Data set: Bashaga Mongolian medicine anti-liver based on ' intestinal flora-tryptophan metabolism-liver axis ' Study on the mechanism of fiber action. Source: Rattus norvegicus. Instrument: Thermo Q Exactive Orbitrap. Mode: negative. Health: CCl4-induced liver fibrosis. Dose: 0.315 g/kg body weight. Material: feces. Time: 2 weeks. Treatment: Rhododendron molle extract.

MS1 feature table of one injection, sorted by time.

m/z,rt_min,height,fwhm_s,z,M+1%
443.1741,4.12,2.8e5,13,-,-
329.1968,4.12,2.3e5,41,-,-
407.2076,4.12,2.2e5,39,-,-
255.1601,4.12,1.8e5,17,-,-
526.3465,4.12,1.6e5,48,-,-
438.2708,4.12,1.5e5,24,-,-
481.1899,4.12,1.1e5,13,-,-
501.2520,4.12,9.0e4,17,-,-
521.3120,4.16,5.5e5,47,1,31
411.2060,4.16,4.2e5,11,-,-
401.2541,4.16,3.6e5,13,-,-
267.1237,4.16,3.0e5,36,-,-
585.3096,4.16,3.0e5,52,-,-
407.2441,4.16,2.5e5,17,-,-
295.1548,4.16,2.5e5,17,-,-
406.1143,4.16,2.3e5,11,-,-
269.1756,4.16,1.9e5,26,-,-
359.1504,4.16,1.9e5,9,-,-
599.2889,4.16,1.8e5,49,-,-
877.3674,4.16,1.6e5,15,-,-
355.2125,4.16,1.6e5,60,-,-
373.2229,4.16,1.3e5,24,-,-
511.2364,4.16,1.1e5,30,-,-
411.1481,4.16,1.1e5,17,-,-
583.2940,4.20,4.5e5,37,1,33
239.0920,4.20,2.3e5,19,-,-
469.2635,4.20,2.3e5,17,-,-
386.1358,4.20,1.8e5,15,-,-
597.2732,4.20,1.6e5,26,-,-
543.2630,4.23,4.1e5,47,-,-
613.2287,4.23,4.0e5,13,1,37
525.3432,4.23,3.7e5,63,-,-
735.2649,4.23,3.4e5,6,-,-
213.1125,4.23,3.0e5,11,-,-
357.0802,4.23,2.4e5,9,-,-
607.2522,4.23,2.3e5,9,-,-
629.2609,4.23,2.2e5,9,-,-
809.3014,4.23,2.1e5,17,-,-
451.2344,4.23,1.5e5,26,-,-
542.2967,4.23,1.5e5,26,-,-
479.2649,4.23,1.3e5,28,-,-
557.3690,4.23,9.6e4,15,-,-
399.1845,4.27,5.9e5,9,-,-
486.2708,4.27,5.7e5,11,1,38
477.2857,4.27,4.2e5,52,1,42
491.2635,4.27,3.9e5,13,-,-
565.2472,4.27,3.5e5,13,-,-
459.2519,4.27,3.2e5,9,-,-
975.3633,4.27,3.1e5,9,-,-
480.2136,4.27,2.6e5,11,-,-
831.5614,4.27,2.6e5,22,-,-
599.2500,4.27,2.5e5,9,-,-
517.2810,4.27,1.7e5,71,-,-
571.2936,4.27,1.5e5,45,-,-
573.3093,4.27,1.4e5,35,-,-
561.3090,4.27,1.2e5,28,-,-
309.1707,4.27,1.1e5,41,-,-
523.1990,4.27,1.1e5,11,-,-
335.1862,4.27,1.1e5,32,-,-
829.5464,4.27,1.0e5,13,-,-
483.3321,4.27,9.2e4,11,-,-
435.2747,4.30,5.9e5,11,-,-
433.2590,4.30,4.8e5,22,1,26
449.2540,4.30,4.8e5,22,1,28
379.2488,4.30,3.9e5,24,-,-
583.2180,4.30,3.8e5,11,-,-
553.3384,4.30,3.8e5,51,-,-
251.1285,4.30,3.3e5,11,-,-
385.0929,4.30,3.1e5,9,-,-
401.2331,4.30,2.9e5,19,-,-
481.2805,4.30,2.8e5,13,-,-
567.1870,4.30,2.6e5,13,-,-
779.2908,4.30,2.5e5,9,-,-
273.0766,4.30,1.9e5,9,-,-
492.3048,4.30,1.7e5,43,-,-
499.2371,4.30,1.6e5,24,-,-
329.1403,4.30,1.6e5,13,-,-
425.2544,4.30,1.5e5,32,-,-
497.2757,4.30,1.3e5,15,-,-
399.1481,4.30,1.3e5,11,-,-
637.3236,4.34,5.1e5,9,-,-
467.2311,4.34,4.1e5,11,-,-
347.1516,4.34,3.8e5,19,-,-
541.2832,4.34,3.6e5,19,-,-
413.1635,4.34,3.2e5,60,-,-
403.2159,4.34,3.2e5,11,-,-
519.2965,4.34,2.7e5,54,-,-
539.2679,4.34,2.5e5,63,-,-
436.2553,4.34,2.1e5,22,-,-
685.2505,4.34,2.0e5,15,-,-
421.2253,4.34,1.9e5,24,-,-
401.1999,4.34,1.5e5,41,-,-
245.8943,4.34,1.2e5,22,-,-
467.3009,4.34,9.2e4,46,-,-
812.2764,4.38,4.8e5,9,-,-
569.2394,4.38,4.7e5,13,-,-
551.3586,4.38,3.9e5,26,1,39
425.3022,4.38,3.8e5,9,-,-
392.1829,4.38,3.4e5,13,-,-
537.1765,4.38,3.4e5,11,-,-
501.2851,4.38,3.3e5,28,-,-
361.2859,4.38,2.9e5,9,-,-
134.8637,4.38,2.8e5,54,-,-
293.1394,4.38,2.7e5,15,-,-
311.1861,4.38,1.8e5,45,-,-
559.2934,4.38,1.6e5,52,-,-
509.2573,4.38,1.2e5,45,-,-
837.2954,4.38,1.2e5,9,-,-
541.3742,4.38,1.0e5,26,-,-
397.2595,4.38,1.0e5,17,-,-
431.2437,4.38,9.3e4,15,-,-
528.2704,4.38,9.1e4,13,-,-
419.2436,4.41,5.4e5,43,1,27
491.3014,4.41,5.4e5,58,-,-
341.1966,4.41,4.9e5,60,-,-
429.3327,4.41,4.8e5,9,-,-
555.2983,4.41,4.8e5,33,-,-
492.2573,4.41,4.7e5,6,1,38
499.3066,4.41,4.1e5,6,-,-
507.2047,4.41,3.5e5,9,-,-
393.2281,4.41,3.3e5,65,-,-
548.2858,4.41,2.6e5,9,-,-
541.2082,4.41,2.3e5,9,-,-
587.3251,4.41,2.2e5,39,-,-
467.2109,4.41,2.2e5,37,-,-
832.5649,4.41,1.8e5,15,-,-
550.1867,4.41,1.7e5,9,-,-
569.3689,4.41,1.6e5,32,-,-
468.2594,4.41,1.4e5,13,-,-
136.8618,4.41,1.4e5,15,-,-
807.2857,4.41,1.3e5,13,-,-
490.2889,4.41,9.3e4,26,-,-
909.6092,4.45,3.4e5,9,1,63
395.2437,4.45,2.4e5,60,-,-
455.2659,4.45,1.3e5,22,-,-
349.1679,4.45,1.3e5,43,-,-
371.1528,4.45,1.3e5,22,-,-
605.2974,4.45,1.1e5,11,-,-
515.2665,4.45,1.0e5,41,-,-
586.3591,4.45,9.9e4,37,-,-
397.1686,4.45,9.6e4,19,-,-
531.2623,4.45,8.0e4,17,-,-
497.3485,4.48,3.2e5,56,1,38
355.2488,4.48,2.3e5,13,-,-
499.2701,4.48,2.0e5,19,-,-
545.3152,4.48,1.5e5,30,-,-
751.2309,4.48,1.5e5,30,-,-
347.1862,4.52,3.6e5,11,-,-
243.8989,4.52,3.1e5,26,-,-
555.2245,4.52,2.8e5,13,-,-
316.1165,4.52,2.6e5,22,2,46
473.2546,4.52,2.5e5,35,-,-
259.1813,4.52,1.9e5,9,-,-
584.2975,4.52,1.9e5,13,-,-
735.3005,4.52,1.6e5,11,-,-
447.2748,4.52,1.5e5,43,-,-
527.3585,4.52,1.4e5,39,-,-
463.2702,4.52,1.4e5,56,-,-
524.2875,4.52,1.4e5,17,-,-
357.0615,4.56,5.4e5,9,-,-
401.9283,4.56,4.6e5,6,-,-
737.3978,4.56,3.9e5,9,-,-
419.2800,4.56,3.6e5,11,-,-
448.3062,4.56,3.4e5,9,-,-
465.2860,4.56,3.3e5,15,-,-
377.1993,4.56,2.4e5,24,-,-
374.1046,4.56,2.1e5,26,2,51
530.3328,4.56,1.5e5,28,-,-
433.2221,4.56,1.5e5,39,-,-
508.3357,4.56,1.4e5,74,-,-
407.1573,4.56,1.3e5,9,-,-
405.1918,4.56,1.2e5,9,-,-
618.2180,4.56,1.1e5,11,-,-
162.0549,4.56,7.9e4,26,-,-
331.1219,4.59,4.4e5,9,-,-
813.5503,4.59,4.1e5,11,1,52
489.2858,4.59,3.1e5,65,-,-
435.2873,4.59,3.0e5,6,-,-
359.2071,4.59,2.8e5,17,-,-
549.3428,4.59,2.2e5,20,-,-
523.2725,4.59,2.0e5,24,-,-
596.1919,4.59,1.7e5,9,-,-
357.2280,4.59,1.6e5,22,-,-
417.2492,4.59,1.5e5,32,-,-
485.2568,4.59,1.5e5,13,-,-
551.1925,4.59,1.3e5,24,-,-
486.2244,4.59,1.0e5,15,-,-
441.1944,4.59,1.0e5,39,-,-
371.2436,4.63,5.2e5,30,1,24
491.1194,4.63,4.8e5,9,-,-
895.5920,4.63,3.6e5,11,1,72
615.2822,4.63,3.6e5,9,1,33
426.2130,4.63,1.9e5,11,-,-
617.2992,4.63,1.7e5,17,-,-
505.3534,4.63,1.7e5,19,-,-
439.1793,4.63,1.4e5,50,-,-
473.2751,4.63,7.4e4,28,-,-
487.3419,4.66,5.9e5,11,1,35
504.3044,4.66,2.4e5,19,-,-
550.3015,4.66,1.8e5,24,-,-
509.2178,4.66,1.4e5,11,-,-
477.0822,4.66,1.4e5,9,-,-
525.2885,4.70,2.9e5,15,-,-
547.2936,4.70,2.8e5,15,-,-
403.2695,4.70,2.0e5,11,-,-
417.2641,4.70,1.8e5,15,-,-
581.2022,4.70,1.3e5,17,-,-
401.2178,4.70,9.8e4,13,-,-
239.1283,4.70,8.7e4,11,-,-
540.2710,4.70,6.6e4,17,-,-
459.2750,4.74,5.9e5,11,1,27
373.1687,4.74,5.3e5,24,1,18
500.2969,4.74,5.0e5,11,-,-
611.1187,4.74,4.8e5,9,-,-
279.6140,4.74,2.8e5,17,-,-
379.2487,4.74,2.8e5,11,-,-
589.3013,4.74,2.5e5,9,-,-
765.3103,4.74,2.2e5,13,1,47
459.0931,4.74,2.1e5,9,-,-
793.3056,4.74,2.0e5,13,-,-
467.2108,4.74,1.8e5,24,-,-
537.2533,4.74,1.8e5,65,-,-
403.1895,4.74,1.4e5,9,-,-
597.2337,4.74,1.3e5,13,-,-
149.0596,4.74,9.8e4,13,-,-
240.0744,4.74,7.4e4,17,-,-
511.2729,4.77,5.7e5,11,1,30
763.2959,4.77,5.4e5,9,1,49
393.2644,4.77,4.8e5,9,1,23
426.2394,4.77,3.3e5,7,-,-
321.1706,4.77,2.1e5,17,-,-
473.2905,4.81,6.1e5,50,1,37
251.1260,4.81,5.6e5,9,-,-
631.3483,4.81,4.6e5,11,-,-
369.0906,4.81,4.1e5,9,-,-
332.0774,4.81,2.4e5,9,-,-
359.2800,4.81,2.4e5,20,-,-
211.1333,4.81,2.4e5,11,-,-
478.3254,4.81,2.3e5,41,-,-
482.2869,4.81,1.8e5,9,-,-
167.1430,4.81,1.7e5,9,-,-
394.2441,4.81,1.7e5,13,-,-
399.2379,4.81,1.6e5,48,-,-
406.1900,4.81,1.5e5,11,-,-
226.8006,4.81,1.4e5,63,-,-
669.2592,4.81,1.2e5,15,-,-
255.8219,4.81,9.4e4,11,-,-
213.8823,4.81,8.5e4,41,-,-
158.8456,4.81,7.8e4,28,-,-
299.1861,4.84,3.5e5,11,-,-
379.2122,4.84,2.9e5,13,-,-
462.3219,4.84,2.5e5,13,-,-
526.2472,4.84,2.2e5,9,-,-
675.3052,4.84,2.0e5,13,-,-
520.3634,4.84,1.9e5,15,-,-
549.2526,4.84,1.6e5,15,-,-
559.3486,4.84,1.2e5,15,-,-
569.2400,4.84,1.0e5,15,-,-
594.3368,4.84,8.1e4,13,-,-
578.2962,4.84,7.5e4,20,-,-
586.3198,4.84,7.4e4,20,-,-
207.9304,4.84,7.2e4,50,-,-
325.2016,4.88,2.6e5,35,-,-
535.3634,4.88,2.5e5,13,-,-
224.8028,4.88,2.3e5,67,-,-
333.2068,4.88,1.8e5,9,-,-
451.2163,4.88,9.4e4,17,-,-
513.2518,4.88,7.6e4,11,-,-
553.2103,4.92,4.4e5,13,-,-
535.2729,4.92,2.4e5,13,-,-
361.2020,4.92,1.9e5,11,-,-
437.2904,4.92,1.6e5,15,-,-
588.3363,4.92,7.7e4,20,-,-
253.1441,4.95,3.2e5,33,-,-
329.1392,4.95,3.2e5,9,-,-
369.1373,4.95,2.4e5,11,-,-
443.2560,4.95,1.9e5,11,-,-
492.2577,4.95,1.8e5,11,1,44
297.1702,4.95,1.7e5,13,-,-
415.2335,4.95,1.4e5,9,-,-
469.3165,4.95,1.3e5,11,-,-
567.2238,4.95,1.1e5,11,-,-
117.9273,4.95,9.6e4,46,-,-
547.3271,4.95,9.3e4,37,-,-
580.3116,4.95,8.7e4,9,-,-
397.2591,4.95,8.6e4,39,-,-
385.1676,4.95,8.2e4,9,-,-
208.9356,4.95,8.2e4,52,-,-
449.2003,4.95,7.3e4,17,-,-
515.3206,4.95,6.1e4,20,-,-
455.2650,4.95,5.2e4,37,-,-
343.2122,4.99,3.7e5,11,-,-
302.0668,4.99,3.5e5,13,-,-
293.1392,4.99,2.8e5,9,-,-
585.2342,4.99,2.0e5,9,-,-
337.2018,4.99,1.9e5,13,-,-
470.2757,4.99,1.8e5,13,-,-
470.1452,4.99,1.6e5,7,-,-
507.2042,4.99,9.3e4,9,-,-
566.3331,5.03,3.0e5,13,1,30
611.3442,5.03,2.9e5,26,1,39
429.2640,5.03,2.1e5,15,-,-
505.3446,5.03,1.6e5,13,-,-
352.2208,5.03,9.3e4,17,-,-
339.2174,5.03,7.3e4,39,-,-
323.1532,5.06,2.4e5,11,-,-
720.3570,5.06,1.9e5,9,-,-
285.2069,5.06,1.7e5,9,-,-
331.1551,5.06,1.4e5,9,-,-
405.1921,5.06,1.2e5,9,-,-
401.2329,5.06,1.2e5,11,-,-
633.2936,5.06,6.3e4,13,-,-
362.8750,5.06,5.1e4,26,-,-
471.2756,5.10,2.6e5,37,1,29
225.9259,5.10,1.7e5,30,-,-
313.1445,5.10,1.7e5,9,-,-
235.9256,5.10,8.6e4,74,-,-
506.2763,5.10,7.9e4,11,-,-
552.3613,5.10,5.6e4,32,-,-
394.2314,5.10,5.3e4,17,-,-
311.1864,5.10,4.4e4,11,-,-
431.2434,5.14,3.5e5,9,1,42
225.0551,5.14,2.1e5,9,-,-
222.8292,5.14,2.0e5,39,-,-
307.1184,5.14,1.7e5,11,-,-
498.2495,5.14,1.2e5,17,-,-
146.9599,5.14,1.1e5,80,-,-
486.3303,5.14,9.8e4,15,-,-
383.2437,5.14,8.0e4,45,-,-
226.8233,5.14,7.2e4,28,-,-
335.1864,5.14,7.1e4,26,-,-
176.8359,5.14,6.7e4,15,-,-
466.2890,5.14,5.1e4,13,-,-
499.3064,5.17,5.7e5,13,1,39
449.1848,5.17,3.9e5,11,-,-
471.2417,5.17,3.3e5,13,1,25
385.2054,5.17,3.2e5,13,-,-
313.2382,5.17,2.6e5,17,-,-
245.8943,5.17,2.5e5,28,-,-
327.1811,5.17,2.5e5,9,-,-
201.8012,5.17,2.3e5,30,-,-
224.8263,5.17,1.6e5,33,-,-
506.2369,5.17,1.3e5,9,1,48
425.1666,5.17,1.3e5,15,-,-
303.1086,5.17,1.2e5,39,-,-
240.9015,5.17,1.1e5,44,-,-
193.8147,5.17,1.1e5,22,-,-
545.3133,5.17,9.7e4,30,-,-
257.8189,5.17,9.2e4,20,-,-
158.9773,5.17,5.4e4,13,-,-
124.8899,5.21,5.8e5,33,-,-
579.2626,5.21,4.8e5,11,1,35
186.8967,5.21,4.8e5,39,-,-
777.4052,5.21,3.6e5,11,1,34
395.1529,5.21,2.4e5,9,-,-
543.2630,5.21,2.1e5,17,-,-
443.2413,5.21,2.0e5,9,-,-
484.2557,5.21,1.6e5,9,-,-
241.1440,5.21,1.4e5,17,-,-
233.1541,5.21,1.2e5,82,-,-
279.7963,5.21,1.2e5,41,-,-
227.1283,5.21,1.1e5,11,-,-
209.9482,5.21,1.0e5,28,-,-
435.2054,5.21,7.9e4,11,-,-
306.8155,5.21,7.0e4,17,-,-
541.2473,5.21,4.5e4,15,-,-
457.2819,5.24,2.6e5,11,-,-
213.9159,5.24,2.2e5,24,-,-
469.2262,5.24,1.9e5,15,-,-
103.9188,5.24,1.5e5,50,-,-
239.9031,5.24,1.4e5,31,-,-
554.3474,5.24,1.2e5,15,-,-
455.2415,5.24,9.6e4,9,-,-
619.2569,5.24,8.7e4,6,-,-
193.9098,5.24,8.5e4,26,-,-
357.2645,5.24,8.5e4,28,-,-
565.3380,5.24,8.5e4,22,-,-
170.8831,5.28,4.1e5,46,-,-
359.1497,5.28,3.9e5,9,-,-
267.1270,5.28,2.3e5,9,-,-
541.3166,5.28,2.0e5,22,-,-
483.2054,5.28,1.9e5,11,-,-
188.8938,5.28,1.8e5,30,-,-
149.9119,5.28,1.5e5,31,-,-
538.3025,5.28,9.6e4,17,-,-
177.0911,5.28,8.0e4,11,-,-
777.3111,5.32,5.9e5,9,1,56
656.3290,5.32,4.5e5,9,1,46
387.0443,5.32,3.8e5,9,-,-
255.1598,5.32,3.0e5,15,-,-
357.1738,5.32,2.7e5,17,-,-
667.2529,5.32,2.1e5,9,-,-
640.2334,5.32,2.0e5,9,-,-
615.3161,5.32,2.0e5,9,-,-
651.4103,5.32,1.6e5,9,-,-
185.8647,5.32,1.6e5,54,-,-
139.8715,5.32,1.5e5,61,-,-
521.2580,5.32,1.5e5,19,-,-
159.8775,5.32,1.5e5,54,-,-
285.1260,5.32,1.3e5,17,-,-
